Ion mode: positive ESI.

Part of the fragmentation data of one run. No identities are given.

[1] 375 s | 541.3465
80.0558, int 280
89.0605, int 303
99.1110, int 189
133.0856, int 801
155.1001, int 257
177.1087, int 389
227.2389, int 246
243.1372, int 206
254.1443, int 223
400.2688, int 206
439.2791, int 235
518.9893, int 217
523.1625, int 200
538.3398, int 360
538.8474, int 298
539.3580, int 343
539.4102, int 200
541.3466, int 10000

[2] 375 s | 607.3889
89.0573, int 506
133.0858, int 1228
142.0950, int 190
177.1123, int 501
228.0682, int 221
243.1549, int 274
265.1675, int 332
279.8463, int 190
295.1494, int 200
323.2168, int 200
450.2839, int 179
553.6604, int 195
596.8997, int 385
597.4097, int 184
604.3819, int 612
604.8998, int 580
605.4244, int 859
607.3855, int 10000

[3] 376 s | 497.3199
89.0569, int 710
133.0850, int 384
146.0946, int 298
155.0998, int 374
184.0722, int 518
196.1250, int 307
199.1267, int 499
221.1363, int 336
232.1232, int 365
257.1983, int 442
282.2789, int 921
441.2966, int 336
494.3174, int 576
494.8088, int 778
495.3074, int 518
495.3437, int 451
495.4086, int 336
497.3212, int 10000

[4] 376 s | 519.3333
89.0591, int 551
113.1303, int 165
133.0831, int 475
134.0920, int 189
155.0999, int 370
168.1064, int 403
177.1115, int 785
188.1013, int 246
199.1264, int 253
278.1894, int 165
365.3120, int 394
508.3296, int 334
515.9781, int 286
516.3201, int 737
516.8259, int 773
517.3337, int 278
517.3707, int 306
519.3322, int 10000

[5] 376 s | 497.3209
89.0621, int 539
113.1352, int 254
133.0835, int 1167
139.0373, int 224
146.0935, int 591
155.1008, int 239
177.1131, int 411
184.0779, int 262
207.0558, int 381
227.1030, int 239
282.2865, int 696
343.3276, int 426
478.7673, int 224
480.2779, int 224
494.3068, int 576
494.8153, int 1032
495.3209, int 284
497.3185, int 10000

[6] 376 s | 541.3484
85.0988, int 327
89.0614, int 436
102.0675, int 301
133.0863, int 536
161.1266, int 140
177.1103, int 523
221.1398, int 353
232.1298, int 135
318.3766, int 144
318.7091, int 183
338.7877, int 135
395.9109, int 135
451.3083, int 135
530.3451, int 153
538.3372, int 506
538.8453, int 606
539.3572, int 820
541.3475, int 10000

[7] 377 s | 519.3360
85.1026, int 187
89.0601, int 722
102.0637, int 243
117.0890, int 187
124.0787, int 349
133.0905, int 255
177.1137, int 492
182.0755, int 193
185.0094, int 187
199.1319, int 187
221.1399, int 224
243.1502, int 367
509.4087, int 230
516.3315, int 323
516.8378, int 367
517.2668, int 199
517.3688, int 678
519.3339, int 10000

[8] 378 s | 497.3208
89.0574, int 777
127.0762, int 224
133.0805, int 454
168.1072, int 191
177.1116, int 706
178.1266, int 202
210.1132, int 181
221.1337, int 274
233.1342, int 181
243.1615, int 181
294.9028, int 263
310.3090, int 208
339.7251, int 263
395.2198, int 181
483.8873, int 181
494.3090, int 597
494.8162, int 673
497.3191, int 10000

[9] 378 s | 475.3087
85.1024, int 361
89.0566, int 457
133.0817, int 433
146.0948, int 337
155.0994, int 681
167.0604, int 240
177.1114, int 473
199.1271, int 489
219.1073, int 352
221.1337, int 256
293.1572, int 264
327.1899, int 256
402.7150, int 296
464.3137, int 272
472.3056, int 473
472.7891, int 497
473.3450, int 489
475.3055, int 10000

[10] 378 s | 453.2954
85.0999, int 371
89.0575, int 649
127.1436, int 278
130.0978, int 303
155.0969, int 439
166.0878, int 253
176.0744, int 278
177.1070, int 447
351.2018, int 312
362.2282, int 430
375.1770, int 253
393.3113, int 599
429.0323, int 253
432.2591, int 396
450.2825, int 717
450.7836, int 329
451.2929, int 388
453.2934, int 10000

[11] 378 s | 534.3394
89.0580, int 1556
133.0852, int 561
155.0998, int 687
166.0906, int 435
181.0330, int 449
243.1582, int 421
314.2426, int 589
319.1006, int 435
463.8009, int 505
487.2966, int 533
498.3217, int 519
512.2875, int 435
524.3533, int 449
530.3434, int 673
531.3331, int 1459
531.3875, int 7490
532.3882, int 2622
534.3352, int 10000

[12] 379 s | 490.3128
85.0998, int 277
89.0585, int 732
102.0670, int 151
133.0839, int 386
155.0977, int 142
177.1100, int 228
188.1108, int 195
221.1360, int 187
261.2012, int 151
323.0800, int 142
353.2010, int 155
479.3231, int 167
487.3030, int 415
487.3624, int 1932
487.8063, int 724
488.3190, int 216
488.3608, int 793
490.3109, int 10000

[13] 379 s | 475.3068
85.1019, int 389
89.0589, int 1528
90.0602, int 287
117.0893, int 287
133.0824, int 1194
155.0979, int 482
166.0907, int 574
221.1240, int 324
290.1450, int 370
351.2096, int 333
362.2219, int 324
384.7289, int 296
393.1952, int 287
454.7704, int 296
472.3044, int 482
472.8033, int 843
473.3464, int 2333
475.3039, int 10000

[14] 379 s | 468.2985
80.0528, int 257
87.0458, int 257
89.0589, int 701
124.0821, int 350
133.0854, int 1495
157.0916, int 381
164.1015, int 265
199.1227, int 460
210.1196, int 257
243.1498, int 358
259.1139, int 350
294.7144, int 265
403.1827, int 265
465.2852, int 748
465.4126, int 296
465.7914, int 608
466.4158, int 335
468.2976, int 10000

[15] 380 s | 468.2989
89.0589, int 382
133.0872, int 758
155.0989, int 139
168.1037, int 237
177.1096, int 307
188.1070, int 126
221.1473, int 120
232.1357, int 196
283.1710, int 360
309.1997, int 218
338.2320, int 133
457.3102, int 148
465.2842, int 521
465.4081, int 259
465.7899, int 578
466.2961, int 177
466.4192, int 231
468.2978, int 10000

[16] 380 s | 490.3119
89.0599, int 674
137.0565, int 216
166.0754, int 341
166.0930, int 216
169.1068, int 266
196.0857, int 275
217.0964, int 233
271.2632, int 216
354.0417, int 233
421.4326, int 225
447.9164, int 241
456.3401, int 333
487.3075, int 1298
487.3591, int 4136
487.7993, int 974
487.8742, int 241
488.3654, int 2072
490.3116, int 10000

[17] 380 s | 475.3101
85.0994, int 622
87.0427, int 376
89.0589, int 507
124.0792, int 692
133.0818, int 545
177.1073, int 568
251.0787, int 307
254.1378, int 300
434.3454, int 338
443.2718, int 392
454.2668, int 937
455.2581, int 484
464.3119, int 338
472.1317, int 361
472.2957, int 346
472.8048, int 346
473.3452, int 5439
475.3074, int 10000

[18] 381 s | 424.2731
89.0551, int 443
133.0850, int 1036
144.0753, int 155
164.1063, int 172
171.0783, int 233
175.0944, int 188
177.1088, int 360
192.9675, int 155
207.0540, int 161
254.1470, int 166
340.2066, int 155
391.6999, int 155
406.2712, int 166
421.2594, int 227
421.7629, int 471
421.7974, int 211
422.2536, int 222
424.2714, int 10000

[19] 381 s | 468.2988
89.0684, int 239
133.0841, int 724
146.0931, int 208
162.1369, int 170
164.0963, int 195
181.0348, int 195
245.0952, int 189
257.2478, int 378
283.1778, int 258
306.2212, int 182
354.3116, int 189
367.6755, int 170
453.2500, int 195
465.3309, int 258
465.4184, int 787
465.7889, int 1076
466.4111, int 371
468.2981, int 10000

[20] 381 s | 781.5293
777.5762, int 64
781.5286, int 10000

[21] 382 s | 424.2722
80.0556, int 342
89.0577, int 320
102.0668, int 188
124.0751, int 237
133.0664, int 314
133.0844, int 883
155.0682, int 171
155.1024, int 193
166.0766, int 182
177.1133, int 359
179.1156, int 182
188.1046, int 188
199.1156, int 171
219.7623, int 171
239.1476, int 210
421.7630, int 585
422.7664, int 188
424.2733, int 10000

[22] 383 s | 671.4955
85.1011, int 1151
87.0429, int 2113
89.0585, int 10000
90.0612, int 1038
117.0924, int 1094
133.0850, int 9790
134.0880, int 1170
175.0925, int 1962
177.1113, int 5830
221.1404, int 3359
257.2478, int 4302
301.2737, int 3567
309.1971, int 1812
353.2208, int 1472
397.2416, int 1057
504.3118, int 1207
668.4365, int 1038
671.5006, int 8755

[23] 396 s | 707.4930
707.4927, int 10000

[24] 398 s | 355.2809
309.3270, int 398
331.3008, int 132
353.2341, int 107
353.3520, int 4478
355.2822, int 10000

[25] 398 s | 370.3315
88.0741, int 6255
89.0686, int 876
95.0164, int 906
106.0843, int 9277
107.0876, int 1692
120.9766, int 1420
165.0920, int 936
172.1058, int 1208
184.0783, int 906
216.0564, int 815
309.2802, int 2327
310.2905, int 876
339.0087, int 1329
343.1268, int 786
348.9973, int 1571
349.1989, int 1057
352.2917, int 1057
370.3334, int 10000

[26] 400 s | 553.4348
89.0590, int 8257
99.1219, int 974
113.1338, int 1025
133.0854, int 8745
134.0860, int 1128
141.1612, int 2769
177.1117, int 4512
183.2071, int 2795
221.1348, int 2410
271.2727, int 1077
283.1764, int 1077
309.1914, int 948
315.2849, int 1512
327.2005, int 1461
371.2260, int 10000
372.2279, int 2102
509.4088, int 1051
553.4265, int 6230

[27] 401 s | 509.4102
85.1020, int 1582
89.0596, int 5181
99.1130, int 1071
113.0683, int 1923
133.0848, int 3965
133.1053, int 1241
158.0892, int 1265
177.1114, int 3357
183.2151, int 1801
237.1586, int 1630
239.1513, int 1046
282.2735, int 1436
315.2918, int 1192
327.2000, int 10000
391.2856, int 1801
441.2379, int 1095
464.2330, int 1046
509.4062, int 6982

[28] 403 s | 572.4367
114.0536, int 264
213.1348, int 271
379.7792, int 249
388.2833, int 10000
388.7856, int 5771
389.2915, int 879
389.7862, int 322
391.2950, int 425
393.2318, int 264
397.2862, int 476
407.2574, int 945
413.3508, int 271
425.2637, int 469
553.4341, int 1062
554.4334, int 315
570.3600, int 469
570.4643, int 1655
572.4366, int 5137

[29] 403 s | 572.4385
89.0568, int 478
133.0840, int 922
177.1145, int 569
356.2494, int 694
371.2250, int 478
388.2843, int 10000
388.7065, int 421
388.7861, int 5381
389.2849, int 1888
390.0126, int 500
395.3689, int 444
397.7915, int 1251
437.3108, int 535
553.4255, int 1604
554.4324, int 967
570.3696, int 660
570.4536, int 2150
572.4349, int 7871

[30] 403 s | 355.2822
281.2570, int 130
309.3193, int 149
313.2831, int 155
331.2994, int 147
353.3529, int 5166
355.2820, int 10000

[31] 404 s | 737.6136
95.0844, int 247
114.0554, int 1102
115.0578, int 281
131.0801, int 4412
132.0866, int 252
270.2994, int 293
351.2970, int 258
369.3106, int 10000
370.3141, int 3367
371.3141, int 247
391.2881, int 511
392.2943, int 218
687.0366, int 224
735.4324, int 316
735.4919, int 1147

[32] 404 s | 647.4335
87.0440, int 903
182.9496, int 872
249.0688, int 654
251.0413, int 748
270.3188, int 3115
271.3185, int 1246
273.3093, int 654
388.2729, int 1090
391.3024, int 2150
407.2467, int 966
425.2691, int 1620
453.3940, int 903
537.1956, int 872
576.8414, int 685
585.4136, int 685
636.4388, int 748
643.9885, int 685
647.4391, int 10000

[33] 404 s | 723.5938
136.0076, int 209
184.0712, int 363
195.0683, int 263
333.7020, int 272
353.2680, int 218
353.3551, int 1469
355.2831, int 10000
355.3930, int 245
356.2841, int 2856
356.3311, int 290
357.2725, int 354
391.3099, int 335
392.2978, int 779
412.3148, int 245
429.2243, int 236
489.0502, int 290
648.4863, int 236
721.5009, int 1270

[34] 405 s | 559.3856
135.1043, int 682
142.0957, int 661
179.9734, int 392
309.1208, int 434
388.2918, int 351
388.7903, int 496
391.2946, int 744
395.1945, int 434
425.1117, int 413
442.3357, int 434
465.3046, int 682
515.1086, int 454
530.7765, int 372
534.6839, int 372
554.4006, int 930
556.4549, int 454
557.3745, int 703
559.3788, int 10000

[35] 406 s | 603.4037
133.0873, int 1172
152.8822, int 763
201.1085, int 709
240.9767, int 627
255.1922, int 545
287.2068, int 654
296.0842, int 654
299.2045, int 627
391.2976, int 2152
419.3261, int 599
422.4572, int 681
513.2151, int 681
534.9226, int 654
559.2551, int 735
562.1744, int 681
579.3726, int 627
599.8725, int 845
603.4039, int 10000

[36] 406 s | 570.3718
89.0585, int 7221
99.1169, int 3335
121.1028, int 3057
131.0359, int 2640
135.0945, int 3610
177.1123, int 7362
184.0734, int 3057
213.1165, int 2918
221.1484, int 4722
240.1227, int 4861
272.2621, int 3057
326.3030, int 3057
371.2093, int 4027
407.2856, int 2779
465.0074, int 3057
491.2979, int 3610
549.2064, int 3057
553.4238, int 10000

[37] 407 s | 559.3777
111.0771, int 538
128.0585, int 420
135.1148, int 336
184.9822, int 571
207.1381, int 387
213.1215, int 353
277.1898, int 605
371.2836, int 370
383.2069, int 336
391.2917, int 740
433.2608, int 336
477.9859, int 420
511.3417, int 370
517.2462, int 420
556.3598, int 487
557.2412, int 672
557.4011, int 353
559.3798, int 10000

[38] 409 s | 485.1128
81.0721, int 1064
102.0675, int 1489
133.0974, int 1021
177.1259, int 1447
231.0709, int 1107
283.1823, int 1277
285.2350, int 1191
313.2703, int 1447
443.9805, int 1660
449.2597, int 1447
450.1039, int 1149
465.3802, int 2937
469.3373, int 1191
474.4676, int 1532
482.3150, int 5234
482.8221, int 6978
483.3303, int 1320
485.1075, int 10000

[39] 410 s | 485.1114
103.0704, int 1805
131.0840, int 1528
145.1090, int 1805
246.0427, int 1320
301.2086, int 1459
342.9520, int 1320
348.1862, int 1389
358.2587, int 1666
405.3089, int 2014
439.2149, int 1805
441.3334, int 1528
443.2667, int 1666
451.3680, int 1805
482.3149, int 9238
482.8073, int 2568
483.3640, int 3264
483.4053, int 1945
485.1147, int 10000

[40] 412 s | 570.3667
84.9589, int 1217
109.0643, int 1111
133.0890, int 1641
177.1113, int 2117
186.1208, int 1799
270.3278, int 1693
383.2941, int 1270
409.3449, int 1270
493.3118, int 1217
494.0032, int 1217
525.6584, int 1217
529.3063, int 1217
546.1907, int 1323
559.3814, int 1217
567.3524, int 2275
567.8666, int 1428
567.8965, int 1534
570.3589, int 10000

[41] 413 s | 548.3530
89.0581, int 855
164.9165, int 636
177.1149, int 596
177.1533, int 676
185.1294, int 457
243.1462, int 696
253.2033, int 497
276.9875, int 696
359.2543, int 457
369.2991, int 596
383.2983, int 517
466.3096, int 477
491.2796, int 576
529.3278, int 477
545.3950, int 3081
545.8914, int 576
546.4037, int 1293
548.3541, int 10000

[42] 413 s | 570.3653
80.0514, int 615
133.0856, int 743
166.0891, int 1154
223.1349, int 692
286.1353, int 641
288.9383, int 564
328.9918, int 538
350.1978, int 743
409.8918, int 564
479.2815, int 923
481.2981, int 692
522.2357, int 513
527.3368, int 590
539.8124, int 513
548.7939, int 513
560.3715, int 769
568.3863, int 564
570.3636, int 10000

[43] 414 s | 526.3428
124.0777, int 569
133.0850, int 1088
155.0992, int 606
165.0874, int 359
205.1213, int 359
268.1164, int 309
270.3177, int 593
284.0529, int 309
311.3169, int 309
312.9818, int 359
351.1888, int 321
398.2440, int 321
523.3216, int 371
523.4201, int 507
523.8272, int 309
523.8680, int 532
524.3413, int 470
526.3405, int 10000

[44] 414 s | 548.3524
133.0866, int 927
147.1089, int 729
229.0251, int 530
284.1571, int 618
320.1836, int 530
393.3477, int 1236
394.3563, int 552
411.9789, int 552
420.3160, int 530
422.0522, int 684
444.8727, int 574
452.9100, int 552
538.1749, int 574
545.3665, int 1281
545.4012, int 2119
546.3620, int 1192
546.4023, int 2318
548.3541, int 10000

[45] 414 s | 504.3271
133.0910, int 308
177.1138, int 317
188.1015, int 817
189.0425, int 356
219.1328, int 298
254.1407, int 394
297.2067, int 337
373.7203, int 288
395.2145, int 423
414.2852, int 346
493.3387, int 356
493.8334, int 308
501.3311, int 1048
501.3764, int 625
501.8280, int 414
502.3228, int 298
502.3605, int 567
504.3269, int 10000

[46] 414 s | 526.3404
85.1007, int 359
87.0559, int 327
91.0534, int 272
130.0921, int 272
133.0839, int 555
141.1659, int 522
144.0753, int 316
148.0582, int 283
155.1018, int 598
223.1512, int 479
347.1749, int 294
361.1802, int 272
374.7653, int 272
405.3234, int 294
515.3580, int 403
523.3198, int 414
523.8362, int 566
526.3384, int 10000

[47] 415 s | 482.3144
89.0575, int 703
90.0636, int 169
133.0881, int 527
134.0965, int 220
177.0814, int 132
177.1103, int 132
188.0998, int 195
251.0762, int 157
270.1477, int 138
276.8647, int 138
279.2430, int 163
299.1706, int 151
310.3031, int 151
341.3033, int 157
421.3417, int 226
479.3131, int 232
480.3511, int 182
482.3136, int 10000

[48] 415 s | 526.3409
89.0586, int 530
120.9875, int 622
141.1635, int 553
155.1035, int 922
174.8770, int 576
183.2159, int 622
189.1554, int 622
243.1499, int 553
258.0901, int 599
276.1436, int 853
290.1854, int 553
310.3153, int 553
417.2463, int 692
431.2475, int 530
485.2788, int 784
485.6925, int 553
524.4380, int 599
526.3383, int 10000

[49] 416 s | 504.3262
124.0853, int 365
166.1050, int 540
210.1232, int 635
219.1730, int 444
227.0476, int 778
289.1652, int 682
298.1659, int 413
310.3116, int 809
395.2333, int 381
405.2729, int 381
425.3289, int 381
479.4102, int 492
490.4068, int 413
491.1212, int 381
493.7393, int 540
501.3770, int 1841
502.3752, int 492
504.3301, int 10000

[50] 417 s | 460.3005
89.0567, int 158
112.1183, int 110
126.0609, int 96
133.0840, int 310
146.0205, int 96
155.0934, int 117
173.1334, int 100
197.2252, int 131
217.1093, int 110
221.1434, int 282
351.2068, int 110
351.7225, int 114
359.2173, int 162
449.2857, int 103
456.3131, int 100
457.2958, int 382
457.3500, int 475
460.3017, int 10000

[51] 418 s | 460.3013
80.0546, int 186
102.0608, int 221
131.0686, int 290
133.0803, int 304
146.0938, int 221
155.0990, int 594
171.0204, int 200
188.1021, int 207
210.1156, int 317
351.2007, int 331
445.3288, int 221
449.8161, int 276
457.2983, int 400
457.3461, int 290
457.7996, int 359
458.3019, int 345
458.3517, int 235
460.2996, int 10000

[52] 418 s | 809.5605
184.0707, int 65
367.2892, int 51
393.1963, int 65
515.2352, int 57
627.5401, int 63
806.6108, int 61
807.6177, int 112
809.5592, int 10000

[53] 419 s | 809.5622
805.5979, int 131
809.5605, int 10000

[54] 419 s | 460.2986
102.0666, int 285
133.0851, int 320
164.1055, int 242
177.1123, int 718
188.0981, int 406
189.1024, int 285
210.1147, int 234
276.1552, int 242
308.2258, int 242
313.2809, int 225
355.3124, int 329
383.1184, int 225
423.3889, int 320
441.3034, int 320
449.3090, int 484
457.2905, int 926
457.3566, int 225
460.3002, int 10000

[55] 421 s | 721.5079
718.5520, int 58
721.5079, int 10000

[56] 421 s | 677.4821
675.4655, int 57
677.4808, int 10000

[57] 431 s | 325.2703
99.9829, int 679
130.1559, int 627
265.1052, int 470
282.2898, int 522
283.0076, int 522
322.7171, int 418
325.2747, int 10000

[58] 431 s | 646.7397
87.0446, int 567
89.0598, int 1008
113.1349, int 588
133.0839, int 861
177.1139, int 693
210.1147, int 714
214.1255, int 714
232.1294, int 778
233.1282, int 1198
366.7791, int 693
369.2869, int 798
525.2963, int 988
562.6791, int 630
643.4389, int 819
644.0114, int 883
644.7399, int 945
645.0933, int 1030
646.7375, int 10000

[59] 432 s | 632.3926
119.0860, int 463
133.0817, int 941
166.0884, int 510
175.0873, int 510
210.1138, int 574
233.0887, int 431
245.1377, int 446
263.1788, int 526
269.2984, int 383
380.3272, int 383
459.0298, int 383
499.1652, int 415
559.4030, int 463
625.0701, int 446
629.4045, int 734
630.3989, int 638
630.7325, int 1116
632.3925, int 10000

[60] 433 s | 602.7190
87.0421, int 3001
89.0550, int 4700
199.1116, int 4002
232.1261, int 3201
241.0790, int 2801
263.1390, int 3100
296.1974, int 3501
345.2483, int 3001
348.2150, int 3300
354.8972, int 3201
370.2627, int 3100
520.9529, int 3100
542.1926, int 2902
576.7379, int 3801
599.4063, int 3801
600.4820, int 3001
600.7108, int 3801
601.0490, int 10000

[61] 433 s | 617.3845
212.9151, int 2221
232.9221, int 1647
245.9380, int 3268
246.9201, int 2669
247.9314, int 2031
285.9494, int 1392
289.9416, int 1788
290.9258, int 2068
291.9393, int 1366
331.9529, int 2171
349.9577, int 1392
393.9717, int 3588
413.9740, int 2682
475.9875, int 2656
477.9910, int 2374
540.0035, int 8799
558.0228, int 3372
617.3824, int 10000

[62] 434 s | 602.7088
89.0576, int 916
144.0804, int 564
177.1086, int 620
199.1319, int 315
228.7986, int 342
232.1232, int 379
236.7930, int 333
251.0822, int 453
285.8250, int 583
355.2416, int 407
369.7355, int 296
388.2620, int 333
501.7705, int 342
588.6951, int 296
595.3857, int 324
599.8664, int 296
601.0381, int 611
602.7075, int 10000

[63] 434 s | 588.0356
83.0867, int 716
114.0516, int 738
124.0815, int 917
144.0766, int 738
177.1117, int 850
210.1115, int 1655
377.0530, int 872
393.2079, int 872
413.9526, int 716
418.3383, int 1275
468.2704, int 716
501.0194, int 850
529.3704, int 917
558.0194, int 962
581.3671, int 761
585.3904, int 1118
586.0427, int 1990
588.0367, int 10000

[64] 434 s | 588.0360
133.0858, int 857
166.0942, int 511
175.1322, int 398
177.1121, int 935
178.1105, int 338
188.1012, int 823
210.1141, int 805
287.1636, int 312
309.1738, int 424
463.2485, int 329
528.5097, int 381
533.4424, int 346
581.0469, int 442
584.8825, int 987
585.4315, int 329
586.0316, int 917
586.3718, int 1169
588.0347, int 10000

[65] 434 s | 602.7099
133.0879, int 1005
146.0939, int 437
177.1127, int 480
210.1178, int 743
220.8147, int 408
232.1275, int 451
237.1383, int 437
253.2176, int 408
331.1970, int 408
410.7986, int 524
455.7231, int 451
526.0534, int 480
562.3757, int 408
569.3219, int 393
573.3427, int 539
595.7224, int 626
596.0562, int 393
602.7068, int 10000

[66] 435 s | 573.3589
102.0643, int 732
117.0891, int 493
133.0845, int 523
144.0778, int 1405
176.1537, int 478
177.1096, int 1016
186.9173, int 478
191.1767, int 478
197.0947, int 553
210.1259, int 568
221.1360, int 732
232.1330, int 1002
344.2527, int 673
366.2784, int 688
541.3514, int 508
571.3430, int 568
571.4119, int 553
573.3546, int 10000

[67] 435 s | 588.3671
89.0591, int 455
118.0939, int 241
133.0838, int 836
190.1190, int 241
232.1335, int 631
276.1663, int 316
277.0958, int 511
354.9012, int 269
369.2363, int 260
378.1489, int 241
505.9665, int 260
548.3458, int 344
581.0520, int 288
584.3743, int 251
586.0247, int 390
586.3638, int 743
586.7319, int 260
588.3656, int 10000

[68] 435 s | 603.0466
89.0573, int 575
106.9630, int 493
124.0760, int 595
138.0411, int 698
152.9836, int 555
177.1083, int 945
283.2849, int 718
309.2947, int 862
414.2707, int 595
421.2415, int 1478
423.3875, int 657
432.3066, int 637
505.3333, int 595
515.3578, int 616
517.8445, int 595
595.4036, int 555
601.0577, int 903
603.0391, int 10000

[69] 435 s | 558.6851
89.0584, int 769
133.0828, int 1235
147.1015, int 431
155.0951, int 490
166.0858, int 1224
177.1142, int 769
188.1055, int 490
221.1375, int 594
232.1251, int 350
235.7900, int 373
254.1389, int 431
309.8353, int 361
340.2293, int 466
388.2697, int 559
492.9004, int 350
556.6974, int 559
557.0168, int 548
558.6823, int 10000

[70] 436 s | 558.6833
89.0572, int 479
133.0840, int 462
144.0716, int 456
166.0913, int 351
177.1135, int 813
188.0996, int 257
287.1758, int 211
298.1698, int 199
322.2417, int 322
366.2669, int 228
366.7699, int 450
389.9019, int 246
476.9329, int 193
548.0137, int 240
551.7551, int 205
556.6775, int 766
557.0093, int 585
558.6795, int 10000

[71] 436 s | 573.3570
133.1004, int 446
134.0962, int 419
166.0917, int 488
170.0145, int 460
221.1400, int 390
232.1298, int 753
232.7762, int 432
292.8484, int 377
322.2459, int 460
367.2964, int 377
527.4090, int 488
537.1807, int 404
541.3563, int 432
555.3082, int 460
556.6577, int 390
559.0147, int 893
571.6989, int 823
573.3533, int 10000

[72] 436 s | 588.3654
85.0882, int 471
115.0756, int 445
133.0826, int 865
144.0824, int 483
166.0877, int 458
190.1122, int 547
210.1387, int 573
232.1329, int 471
237.1629, int 407
280.1584, int 483
333.1930, int 496
545.1951, int 471
558.0121, int 560
575.0657, int 458
580.7057, int 496
586.0488, int 611
586.3771, int 458
588.3656, int 10000

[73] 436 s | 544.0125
89.0586, int 9667
111.0715, int 3147
113.1302, int 3822
118.0958, int 4834
133.0832, int 4721
146.1036, int 3822
166.0906, int 5396
175.1009, int 3372
188.1037, int 10000
221.1211, int 4834
232.1237, int 3258
243.1364, int 3372
300.2212, int 3147
344.2712, int 3596
536.6735, int 3372
541.3537, int 5057
541.8548, int 4381
542.0042, int 4721

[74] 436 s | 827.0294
89.0600, int 806
133.0834, int 1815
146.0953, int 867
155.0673, int 605
161.9714, int 685
173.0766, int 605
268.1935, int 665
283.2780, int 1331
309.2189, int 1089
387.1869, int 665
446.3879, int 887
449.2671, int 625
822.5295, int 665
823.5212, int 1290
823.6153, int 625
824.0615, int 1351
824.5467, int 3246
827.0286, int 10000
